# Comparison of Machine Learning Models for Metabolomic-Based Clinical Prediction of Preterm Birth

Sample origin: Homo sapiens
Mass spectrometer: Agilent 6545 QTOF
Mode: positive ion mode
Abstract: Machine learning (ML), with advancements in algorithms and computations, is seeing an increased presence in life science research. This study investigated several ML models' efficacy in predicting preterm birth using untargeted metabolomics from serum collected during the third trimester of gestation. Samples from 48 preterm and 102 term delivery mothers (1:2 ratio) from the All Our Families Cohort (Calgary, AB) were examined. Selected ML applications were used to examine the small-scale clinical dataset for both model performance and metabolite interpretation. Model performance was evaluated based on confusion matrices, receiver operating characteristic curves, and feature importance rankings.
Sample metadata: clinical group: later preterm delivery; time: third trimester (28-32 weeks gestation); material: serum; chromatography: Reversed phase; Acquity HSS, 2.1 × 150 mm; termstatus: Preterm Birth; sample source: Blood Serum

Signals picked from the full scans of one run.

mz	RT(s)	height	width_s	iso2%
640.363	275	3.1e2	4	-
358.209	276	7.9e2	4	-
559.814	276	5.6e2	13	-
196.095	276	5.1e2	3	-
69.515	276	4.1e2	25	-
567.326	276	3.6e2	13	-
520.330	276	3.3e2	2	-
212.072	276	7.0e2	3	-
225.110	276	5.2e2	5	-
115.964	276	4.1e2	68	-
111.968	276	3.6e2	9	-
217.143	276	3.0e2	1	-
929.544	276	7.3e2	11	-
476.267	276	6.7e2	14	-
673.380	276	5.3e2	15	-
347.166	276	5.1e2	6	-
639.358	276	4.6e2	13	-
985.569	277	3.8e2	8	-
128.951	277	3.7e2	11	-
616.342	277	3.7e2	17	-
560.316	277	3.4e2	11	-
586.357	277	3.4e2	10	-
481.276	277	3.0e2	2	-
402.235	277	7.4e2	4	-
199.131	277	5.3e2	3	-
532.302	277	4.1e2	12	-
309.130	277	3.2e2	2	-
214.917	277	3.2e2	5	-
455.261	277	3.2e2	4	-
273.130	277	2.8e2	2	-
100.076	277	2.8e2	2	-
193.084	278	5.2e2	4	-
209.078	278	4.5e2	8	-
56.964	278	3.5e2	31	-
100.024	278	3.1e2	11	-
150.089	278	3.0e2	3	-
428.243	278	2.6e2	3	-
211.143	278	5.9e2	4	-
117.549	278	4.9e2	2	-
476.769	278	4.0e2	10	-
694.892	278	3.7e2	11	-
531.801	279	7.0e2	13	-
239.088	279	6.1e2	3	-
225.073	279	5.3e2	4	-
672.879	279	7.2e2	13	-
129.090	279	2.6e2	3	-
469.276	280	3.9e2	5	-
671.877	280	3.3e2	6	-
74.975	280	4.2e2	13	-
930.546	281	3.8e2	10	-
622.355	281	3.4e2	17	-
782.943	281	2.2e2	3	-
265.104	281	4.9e2	21	-
385.242	281	3.9e2	2	-
183.063	281	3.9e2	3	-
207.099	281	3.1e2	7	-
679.886	281	2.8e2	4	-
641.891	281	2.7e2	4	-
728.413	282	7.6e2	10	-
286.237	282	6.8e2	3	-
615.347	282	4.8e2	18	-
273.129	282	4.0e2	4	-
673.881	282	3.2e2	2	-
751.431	282	2.9e2	13	-
217.144	282	6.4e2	3	-
283.151	282	5.8e2	6	-
671.383	282	4.1e2	14	-
189.050	282	3.9e2	2	-
89.940	282	3.7e2	20	-
100.076	282	2.6e2	3	-
677.397	282	8.0e2	11	-
784.950	282	2.6e2	2	-
229.107	283	1.1e3	3	-
267.120	283	8.1e2	4	-
783.947	283	6.1e2	12	-
750.426	283	4.0e2	13	-
111.968	283	3.4e2	10	-
680.390	283	3.0e2	3	-
134.118	283	2.5e2	2	-
386.204	283	9.8e2	4	-
471.737	283	8.5e2	3	-
261.157	283	7.3e2	3	-
163.550	283	6.5e2	4	-
728.915	283	5.0e2	12	-
350.225	283	4.9e2	13	-
985.568	283	3.4e2	5	-
806.461	283	3.9e2	12	-
719.910	284	9.5e2	12	-
283.114	284	5.3e2	23	-
335.136	284	4.2e2	3	-
670.881	284	4.2e2	15	-
678.395	284	4.2e2	18	-
699.440	284	3.2e2	6	-
238.180	284	5.4e2	3	-
77.999	284	3.4e2	9	-
782.948	284	3.3e2	9	-
587.335	285	6.7e2	14	-
223.093	285	4.3e2	3	-
219.099	285	2.7e2	2	-
774.942	285	9.3e2	12	-
452.736	285	7.6e2	5	-
830.977	285	7.5e2	12	-
279.097	285	3.6e2	2	-
699.407	285	3.3e2	7	-
776.447	285	3.1e2	5	-
483.776	286	6.4e2	16	-
597.765	286	4.6e2	3	-
608.757	286	4.0e2	2	-
82.021	286	2.8e2	3	-
168.138	286	9.5e2	3	-
405.759	286	4.7e2	10	-
789.461	286	3.8e2	19	-
840.483	286	3.5e2	2	-
411.496	286	2.6e2	2	-
831.479	286	5.7e2	15	-
329.156	286	4.9e2	11	-
218.115	286	4.8e2	2	-
469.277	286	2.8e2	3	-
726.415	287	4.9e2	19	-
592.346	287	4.7e2	7	-
805.961	287	3.6e2	9	-
861.996	287	3.2e2	7	-
416.751	287	3.1e2	3	-
917.027	287	3.0e2	4	-
100.024	287	2.9e2	10	-
733.423	287	2.9e2	2	-
427.741	287	6.8e2	15	-
736.440	287	6.2e2	15	-
126.091	287	5.6e2	3	-
239.088	287	4.5e2	4	-
783.444	287	2.6e2	4	-
839.481	288	6.0e2	11	-
642.869	288	5.6e2	13	-
261.156	288	3.8e2	3	-
391.192	288	3.6e2	5	-
251.175	288	5.6e2	3	-
414.235	288	4.0e2	17	-
791.457	288	3.2e2	7	-
122.097	288	3.0e2	3	-
838.981	288	2.4e2	4	-
830.476	288	9.0e2	14	-
886.010	288	6.6e2	11	-
211.144	288	5.0e2	3	-
781.950	288	4.1e2	13	-
112.967	288	3.3e2	6	-
134.118	288	2.6e2	3	-
895.516	289	5.5e2	14	-
900.529	289	2.5e2	3	-
837.985	289	3.9e2	10	-
249.109	289	3.8e2	3	-
209.078	289	3.6e2	6	-
790.954	289	3.1e2	6	-
165.089	289	1.1e3	3	-
139.075	289	1.1e3	4	-
886.512	289	8.3e2	10	-
942.045	289	6.3e2	11	-
666.269	289	3.0e2	2	-
580.345	290	4.2e2	7	-
861.494	290	4.0e2	10	-
676.670	290	3.6e2	2	-
840.484	290	3.0e2	5	-
272.185	290	1.1e3	3	-
895.014	290	5.5e2	11	-
475.324	290	3.1e2	2	-
318.164	290	6.2e2	3	-
191.068	290	5.2e2	5	-
782.450	290	4.5e2	14	-
421.239	291	1.0e3	5	-
698.403	291	7.1e2	11	-
788.465	291	5.9e2	17	-
613.339	291	4.7e2	3	-
180.045	291	4.0e2	2	-
917.528	291	3.1e2	11	-
215.125	291	3.0e2	3	-
733.424	291	2.6e2	4	-
483.275	291	1.0e3	17	-
317.156	291	4.2e2	8	-
894.014	291	3.4e2	5	-
972.561	291	3.4e2	10	-
713.410	291	2.9e2	7	-
753.937	291	5.5e2	12	-
950.548	291	4.9e2	12	-
809.972	291	4.6e2	10	-
539.811	291	3.3e2	8	-
490.283	291	3.3e2	5	-
237.109	291	3.3e2	2	-
887.515	291	2.7e2	5	-
469.277	292	3.4e2	3	-
56.964	292	3.2e2	5	-
225.073	292	1.0e3	5	-
941.543	292	6.1e2	11	-
973.063	292	3.0e2	4	-
461.293	292	5.5e2	13	-
207.099	292	4.8e2	9	-
472.283	292	4.3e2	14	-
997.078	292	4.2e2	10	-
838.481	292	4.1e2	12	-
902.523	292	2.9e2	5	-
91.006	293	5.1e2	48	-
527.818	293	3.9e2	12	-
